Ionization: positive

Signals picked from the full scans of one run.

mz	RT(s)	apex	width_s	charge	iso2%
251.642	386	3.0e4	3	-	-
462.518	386	2.1e4	2	-	-
981.585	386	8.7e3	2	1	-
757.911	386	8.0e3	3	2	-
539.277	386	5.7e3	2	2	-
954.515	386	3.9e3	4	-	-
453.228	386	3.9e3	3	-	-
959.601	387	2.8e4	3	1	-
419.252	387	2.4e4	4	-	-
440.802	387	1.9e4	2	-	-
471.295	387	1.4e4	1	2	-
459.788	387	1.1e4	3	-	-
512.318	387	9.2e3	3	2	-
758.931	387	6.4e3	3	2	-
977.546	387	4.9e3	4	-	-
510.775	387	4.1e3	3	-	-
919.607	387	2.2e4	3	1	14
426.566	387	1.5e4	3	-	-
283.265	387	1.1e4	3	-	-
737.916	387	1.0e4	5	-	-
941.582	387	8.7e3	3	1	-
379.261	387	4.2e3	4	-	-
265.253	387	4.1e3	5	-	-
500.807	387	2.9e4	4	1	-
918.598	387	1.7e4	3	-	-
470.287	387	1.7e4	3	-	-
497.753	387	7.5e3	5	-	-
738.936	387	6.9e3	3	2	-
879.603	387	4.3e3	2	-	-
590.328	387	4.3e3	8	1	-
999.595	388	1.2e4	3	-	-
939.563	388	1.1e4	3	1	-
289.658	388	8.9e3	2	-	-
450.791	388	8.2e3	3	-	-
894.488	388	6.4e3	2	-	-
912.491	388	6.2e3	3	-	-
486.267	388	6.2e3	8	-	-
961.578	388	4.4e3	4	-	-
957.060	388	4.3e3	3	-	-
936.042	388	4.1e3	2	-	-
469.774	388	4.1e3	3	-	-
524.157	388	1.2e4	2	-	-
899.570	388	9.2e3	2	-	-
715.891	388	8.4e3	3	2	-
872.503	388	7.3e3	3	1	27
935.528	388	6.5e3	3	-	-
469.265	388	4.5e3	4	-	-
155.010	388	4.4e3	3	-	-
271.650	388	4.3e3	4	-	-
935.040	388	4.1e3	3	-	-
290.640	388	4.0e3	5	-	-
877.597	388	2.4e4	3	1	-
491.311	388	2.3e4	4	2	-
184.074	388	1.7e4	4	-	-
496.222	388	7.8e3	4	-	-
282.652	388	5.9e3	3	-	-
696.911	388	5.1e3	3	2	-
477.248	389	3.7e4	5	-	-
364.260	389	3.5e4	4	1	-
541.330	389	3.4e4	3	2	-
606.307	389	3.1e4	7	1	-
521.329	389	1.7e4	3	2	-
441.056	389	1.7e4	2	-	-
442.535	389	1.5e4	3	-	-
625.454	389	1.3e4	2	1	-
508.285	389	1.2e4	5	2	-
561.316	389	1.1e4	6	-	-
477.777	389	1.1e4	2	-	-
289.651	389	1.1e4	3	-	-
915.039	389	5.3e3	2	-	-
854.501	389	5.1e3	4	1	-
472.326	389	4.1e3	2	-	-
895.558	389	4.1e3	2	2	-
272.666	389	3.1e4	5	1	-
717.942	389	2.9e4	3	2	-
482.757	389	2.7e4	2	-	-
395.254	389	1.6e4	4	1	-
897.557	389	1.5e4	4	1	-
736.915	389	1.2e4	4	2	-
660.532	389	1.1e4	3	1	-
931.497	389	7.9e3	3	1	69
852.480	389	7.8e3	4	1	-
728.929	389	6.3e3	3	2	-
709.951	389	5.4e3	3	2	-
259.137	389	5.0e3	3	-	-
430.181	389	4.4e3	2	-	-
159.947	389	4.3e3	6	-	-
895.071	389	4.3e3	1	1	-
143.951	389	4.2e3	3	-	-
676.418	389	4.0e3	2	2	-
474.230	389	2.5e4	4	-	-
479.801	389	2.3e4	2	-	-
449.784	389	1.7e4	4	-	-
460.500	389	1.6e4	3	-	-
870.492	389	1.6e4	4	1	-
230.638	389	1.6e4	5	2	-
694.889	389	1.3e4	4	2	-
451.211	389	1.0e4	5	-	-
257.598	389	1.0e4	3	-	-
507.281	389	6.7e3	5	-	-
